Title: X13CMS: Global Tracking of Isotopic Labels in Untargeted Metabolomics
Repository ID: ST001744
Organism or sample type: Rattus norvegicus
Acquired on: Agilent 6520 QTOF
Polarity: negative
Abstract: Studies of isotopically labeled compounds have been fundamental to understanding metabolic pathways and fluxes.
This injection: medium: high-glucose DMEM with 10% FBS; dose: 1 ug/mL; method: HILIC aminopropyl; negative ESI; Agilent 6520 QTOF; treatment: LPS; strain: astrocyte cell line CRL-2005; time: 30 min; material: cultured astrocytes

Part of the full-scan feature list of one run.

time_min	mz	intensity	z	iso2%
20.14	318.935	1.9e4	-	-
20.15	436.849	1.3e4	-	-
20.28	494.807	1.2e4	-	-
20.78	794.418	1.8e4	-	-
20.90	792.424	1.4e4	-	-
21.03	186.037	1.3e4	-	-
21.06	163.990	1.1e4	-	-
21.09	140.011	1.2e4	-	-
21.14	104.035	1.6e5	1	1
21.14	161.993	3.2e4	-	-
21.23	34.970	2.4e4	-	-
21.25	96.969	1.1e4	-	-
21.28	796.414	1.6e4	-	-
21.31	36.967	1.2e4	-	-
21.36	620.542	1.2e4	-	-
21.45	618.545	1.2e4	-	-
21.51	500.631	2.3e4	-	-
21.55	560.587	2.7e4	-	-
21.56	562.584	2.3e4	-	-
21.58	446.667	1.7e4	-	-
21.59	504.625	2.3e4	-	-
21.61	506.622	1.1e4	-	-
21.62	564.581	1.3e4	-	-
21.65	444.670	2.7e4	-	-
21.70	502.628	3.1e4	1	-
21.73	442.673	2.4e4	-	-
21.73	324.760	1.4e4	-	-
21.73	212.838	1.2e4	-	-
21.75	270.796	5.2e4	-	-
21.76	558.590	1.7e4	1	-
21.81	210.841	2.5e4	-	-
21.83	266.802	4.9e4	-	-
21.83	328.754	2.2e4	-	-
21.84	386.712	1.8e4	-	-
21.87	268.799	7.8e4	-	-
21.87	208.844	1.8e4	-	-
21.95	326.757	2.6e4	-	-
21.95	384.715	1.8e4	-	-
21.95	154.879	1.3e4	-	-
21.97	152.882	3.7e4	-	-
22.00	150.885	3.7e4	-	-
22.00	272.793	1.7e4	-	-
22.05	132.011	3.6e4	1	5
22.08	208.933	2.3e4	-	-
22.11	92.928	3.2e5	-	-
22.14	94.925	2.1e5	-	-
22.17	96.922	3.5e4	-	-
22.31	286.770	1.7e4	-	-
22.34	284.773	2.4e4	-	-
22.34	282.776	1.4e4	-	-
22.58	168.856	1.3e4	-	-
22.62	302.744	1.4e4	-	-
22.67	108.901	8.6e4	-	-
22.67	300.747	1.8e4	-	-
22.69	110.898	6.0e4	-	-
22.69	112.896	1.5e4	-	-
22.69	316.720	1.1e4	-	-
22.69	166.859	1.1e4	-	-
22.72	154.061	6.6e4	1	-
22.73	328.114	2.1e4	1	35
22.75	292.138	3.0e4	1	-
22.76	293.031	3.3e4	-	-
22.76	209.079	3.2e4	-	-
22.76	298.988	1.8e4	-	-
22.76	211.076	1.1e4	-	-
22.80	125.000	1.3e4	-	-
22.83	89.025	4.1e6	1	1
22.83	43.020	6.3e4	-	-
22.83	164.953	1.7e4	-	-
22.84	146.982	1.1e5	-	-
22.84	221.011	6.9e4	1	-
22.84	162.956	4.1e4	-	-
22.84	148.979	3.7e4	-	-
22.84	179.055	1.6e4	-	-
22.89	171.026	1.4e5	1	-
22.89	217.010	5.6e4	1	9
22.89	187.000	4.7e4	-	-
22.91	201.037	3.1e5	1	2
22.95	301.093	1.7e4	-	-
22.98	313.049	1.1e4	-	-
23.14	173.103	5.7e4	1	-
23.14	223.018	2.5e4	-	-
23.14	142.019	2.0e4	-	-
23.14	132.946	1.6e4	-	-
23.14	255.105	1.2e4	-	-
23.19	141.016	4.1e5	-	-
23.20	320.995	1.5e4	-	-
23.20	336.969	1.2e4	-	-
23.22	238.993	1.8e4	1	-
23.23	59.015	4.8e5	1	1
23.27	156.992	2.0e5	-	-
23.30	158.988	1.7e4	-	-
23.42	172.984	1.2e4	-	-
23.47	102.956	1.5e4	-	-
23.58	224.979	1.1e4	-	-
23.72	142.974	8.4e4	1	-
23.73	127.000	1.4e5	-	-
24.36	128.959	1.1e5	-	-
24.36	196.946	1.4e4	-	-
24.39	112.985	2.0e5	1	-
24.39	264.932	1.6e4	1	-
24.39	280.907	1.6e4	1	-
24.41	218.101	6.9e4	1	-
24.41	286.088	1.2e4	1	-
24.44	44.999	2.1e5	-	-
24.45	180.972	1.1e4	-	-
24.75	196.021	6.3e4	1	-
24.77	211.996	3.3e4	1	-
24.94	226.010	4.8e4	1	-
24.95	279.057	8.3e4	1	-
24.97	295.031	5.7e4	1	10
24.98	128.035	9.0e5	1	1
24.98	257.074	1.5e4	1	-
25.00	446.053	1.2e4	1	-
25.02	210.036	8.3e4	-	-
25.09	340.104	1.4e4	-	-
25.22	296.120	1.8e4	1	-
25.22	312.094	1.2e4	-	-
25.36	156.990	1.3e5	-	-
25.45	213.083	1.6e4	-	-
25.47	145.097	1.7e5	1	-
25.52	243.073	2.6e4	-	-
25.53	227.099	4.1e4	-	-
25.63	158.987	1.2e4	-	-
25.66	142.019	1.6e4	-	-
25.78	357.167	1.3e4	-	-
25.81	141.016	3.2e5	-	-
26.16	223.018	1.6e4	-	-
26.17	131.081	1.4e4	1	-
26.75	87.009	1.1e4	-	-
27.22	286.058	1.7e4	-	-
27.66	135.029	8.2e4	-	-
28.78	176.982	1.6e4	-	-
28.86	99.006	1.6e4	-	-
29.33	290.085	1.5e4	-	-
29.72	307.112	3.3e4	1	-
29.72	280.101	2.4e4	-	-
29.86	195.049	2.9e4	-	-
31.52	217.001	8.1e4	-	-
31.66	174.990	1.4e4	-	-
31.79	201.023	2.3e4	-	-
32.80	172.956	2.3e4	-	-
32.98	94.980	8.9e4	-	-
33.02	76.970	2.1e4	-	-
33.02	175.041	1.8e4	-	-
33.02	61.989	1.2e4	-	-
33.10	154.011	1.3e4	-	-
33.19	132.029	3.4e5	1	1
33.23	301.062	4.0e4	-	-
33.24	88.040	1.7e4	-	-
33.35	146.045	1.7e6	1	1
33.35	128.034	4.6e4	1	-
33.35	331.049	3.4e4	1	8
33.35	337.059	1.8e4	-	-
33.37	315.077	1.1e5	1	-
33.38	102.055	7.1e4	-	-
33.38	228.046	1.4e4	-	-
33.55	168.026	3.4e4	-	-
33.57	809.147	1.7e4	1	10
33.63	662.095	5.0e4	1	7
34.01	167.019	2.8e4	-	-
34.34	61.989	1.3e4	-	-
34.54	242.077	1.3e5	1	-
34.54	168.041	5.1e4	-	-
34.55	244.057	6.0e4	1	2
34.55	278.044	1.6e4	-	-
34.55	182.057	1.4e4	-	-
34.57	96.970	4.3e4	-	-
35.05	175.041	1.9e4	-	-
36.46	306.073	5.8e4	1	-
37.04	308.095	3.8e4	1	4
37.57	353.045	1.6e5	1	-
37.60	295.040	3.2e4	1	-
37.65	355.045	1.1e4	1	-
38.45	333.088	1.3e4	1	-
38.49	526.159	2.9e4	1	12
38.57	133.013	2.1e4	1	-
38.59	318.073	3.1e4	1	8
38.92	194.908	1.4e4	-	-
39.04	289.099	1.7e5	1	6
39.04	507.051	1.2e4	1	-
39.07	333.088	8.1e4	1	8
39.07	355.070	1.8e4	1	-
39.09	307.109	1.1e5	1	7
39.20	161.044	7.5e4	1	-
39.31	147.028	2.0e4	1	-
39.46	73.029	1.3e4	-	-
39.48	117.018	2.6e5	1	-
39.57	133.013	4.4e5	1	-
39.60	115.002	2.7e4	-	-
39.74	171.004	1.5e4	-	-
39.79	103.003	1.4e4	-	-
39.85	302.530	3.0e4	2	-
39.85	628.049	1.7e4	1	7
39.87	606.068	1.1e5	1	6
40.01	78.959	2.6e4	-	-
40.03	425.076	6.5e4	1	12
40.04	110.984	4.1e4	-	-
40.04	259.020	3.4e4	1	-
40.04	190.016	1.5e4	-	-
